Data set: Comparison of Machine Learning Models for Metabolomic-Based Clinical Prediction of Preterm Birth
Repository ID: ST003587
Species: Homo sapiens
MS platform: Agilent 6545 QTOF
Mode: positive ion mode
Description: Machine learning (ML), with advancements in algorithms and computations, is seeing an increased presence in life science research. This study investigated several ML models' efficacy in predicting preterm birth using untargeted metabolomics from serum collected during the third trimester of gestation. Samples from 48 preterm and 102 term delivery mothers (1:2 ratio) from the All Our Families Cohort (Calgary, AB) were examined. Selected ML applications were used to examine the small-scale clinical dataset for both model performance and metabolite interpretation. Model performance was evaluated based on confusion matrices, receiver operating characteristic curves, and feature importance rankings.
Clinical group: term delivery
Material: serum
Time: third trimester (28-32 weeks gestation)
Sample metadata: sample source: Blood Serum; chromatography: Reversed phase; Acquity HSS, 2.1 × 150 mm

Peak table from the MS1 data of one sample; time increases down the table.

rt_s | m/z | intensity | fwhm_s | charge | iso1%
266 | 225.073 | 1.6e3 | 4 | - | -
266 | 303.167 | 1.4e3 | 13 | - | -
266 | 69.070 | 1.3e3 | 3 | - | -
266 | 169.120 | 1.3e3 | 3 | - | -
266 | 609.790 | 1.2e3 | 3 | 2 | 72
266 | 231.090 | 1.1e3 | 3 | - | -
266 | 204.079 | 5.7e2 | 4 | - | -
266 | 503.269 | 5.1e2 | 16 | - | -
266 | 747.420 | 8.8e2 | 11 | - | -
266 | 506.779 | 4.9e2 | 13 | - | -
267 | 183.101 | 1.3e3 | 5 | - | -
267 | 663.382 | 1.2e3 | 9 | - | -
267 | 991.571 | 6.7e2 | 12 | - | -
267 | 279.120 | 5.0e2 | 6 | - | -
267 | 171.100 | 2.0e3 | 4 | - | -
267 | 609.343 | 7.0e2 | 25 | - | -
267 | 394.167 | 5.6e2 | 3 | - | -
267 | 124.076 | 5.3e2 | 4 | - | -
267 | 486.281 | 1.2e3 | 11 | - | -
267 | 506.277 | 1.2e3 | 12 | - | -
267 | 253.154 | 1.0e3 | 3 | - | -
267 | 242.150 | 6.3e2 | 3 | - | -
267 | 460.285 | 5.2e2 | 19 | - | -
267 | 404.751 | 5.0e2 | 18 | 2 | 54
268 | 893.515 | 9.6e2 | 19 | - | -
268 | 516.758 | 8.4e2 | 4 | 2 | 54
268 | 936.537 | 6.6e2 | 15 | 1 | 55
268 | 512.288 | 5.7e2 | 20 | - | -
268 | 685.423 | 5.6e2 | 11 | - | -
268 | 457.251 | 4.9e2 | 3 | - | -
268 | 193.084 | 2.8e3 | 5 | 1 | 11
268 | 258.131 | 1.9e3 | 7 | - | -
268 | 666.381 | 8.0e2 | 21 | - | -
268 | 343.217 | 6.0e2 | 6 | - | -
268 | 476.304 | 2.2e3 | 3 | - | -
268 | 222.110 | 7.1e2 | 7 | - | -
268 | 486.783 | 6.7e2 | 12 | - | -
268 | 291.168 | 5.9e2 | 4 | - | -
268 | 808.830 | 5.6e2 | 3 | - | -
268 | 459.278 | 5.0e2 | 4 | - | -
269 | 257.099 | 1.8e3 | 6 | - | -
269 | 475.291 | 1.7e3 | 13 | 2 | 61
269 | 207.099 | 1.1e3 | 9 | - | -
269 | 483.286 | 9.9e2 | 8 | - | -
269 | 285.130 | 8.6e2 | 5 | - | -
269 | 204.100 | 8.6e2 | 4 | - | -
269 | 208.095 | 8.2e2 | 3 | - | -
269 | 217.106 | 5.4e2 | 4 | - | -
269 | 254.175 | 5.2e2 | 5 | - | -
269 | 433.280 | 8.5e2 | 5 | - | -
269 | 412.220 | 7.3e2 | 13 | - | -
269 | 251.089 | 6.2e2 | 6 | - | -
269 | 212.119 | 5.4e2 | 3 | - | -
269 | 126.091 | 1.4e3 | 4 | - | -
269 | 987.559 | 1.1e3 | 23 | 1 | 52
269 | 881.498 | 4.8e2 | 19 | - | -
270 | 407.224 | 2.1e3 | 4 | 1 | 16
270 | 892.512 | 2.0e3 | 16 | - | -
270 | 849.489 | 1.0e3 | 25 | - | -
270 | 494.274 | 9.9e2 | 10 | 2 | 45
270 | 331.172 | 6.6e2 | 4 | - | -
270 | 240.180 | 5.9e2 | 3 | - | -
270 | 155.107 | 5.8e2 | 5 | - | -
270 | 101.060 | 5.8e2 | 7 | - | -
270 | 211.143 | 4.9e2 | 3 | - | -
270 | 89.008 | 4.8e2 | 25 | - | -
270 | 341.216 | 1.7e3 | 3 | - | -
270 | 286.201 | 9.4e2 | 3 | - | -
270 | 774.450 | 7.7e2 | 14 | - | -
270 | 550.308 | 4.9e2 | 14 | - | -
270 | 185.128 | 1.8e3 | 3 | - | -
270 | 254.137 | 8.8e2 | 3 | - | -
270 | 927.528 | 8.4e2 | 14 | - | -
270 | 483.789 | 7.3e2 | 8 | - | -
270 | 190.086 | 6.1e2 | 2 | - | -
270 | 502.260 | 6.0e2 | 8 | - | -
270 | 974.568 | 5.7e2 | 15 | - | -
270 | 558.802 | 5.6e2 | 11 | - | -
270 | 379.171 | 5.4e2 | 3 | - | -
271 | 344.194 | 1.9e3 | 5 | 1 | 23
271 | 175.074 | 1.5e3 | 4 | - | -
271 | 258.242 | 1.0e3 | 3 | - | -
271 | 562.313 | 7.5e2 | 11 | - | -
271 | 153.091 | 5.6e2 | 20 | - | -
271 | 848.487 | 2.4e3 | 22 | - | -
271 | 156.081 | 1.6e3 | 4 | - | -
271 | 505.271 | 7.5e2 | 13 | - | -
271 | 186.112 | 5.5e2 | 4 | - | -
271 | 398.751 | 4.9e2 | 9 | - | -
271 | 760.436 | 4.9e2 | 15 | - | -
272 | 511.288 | 1.4e3 | 18 | - | -
272 | 530.824 | 1.4e3 | 12 | 2 | 71
272 | 541.815 | 1.1e3 | 11 | 1 | 33
272 | 731.408 | 1.0e3 | 13 | - | -
272 | 777.449 | 7.5e2 | 22 | - | -
272 | 641.372 | 4.9e2 | 17 | - | -
272 | 227.088 | 5.6e2 | 11 | - | -
272 | 172.097 | 5.5e2 | 3 | - | -
272 | 695.393 | 5.3e2 | 24 | - | -
272 | 793.446 | 5.1e2 | 29 | - | -
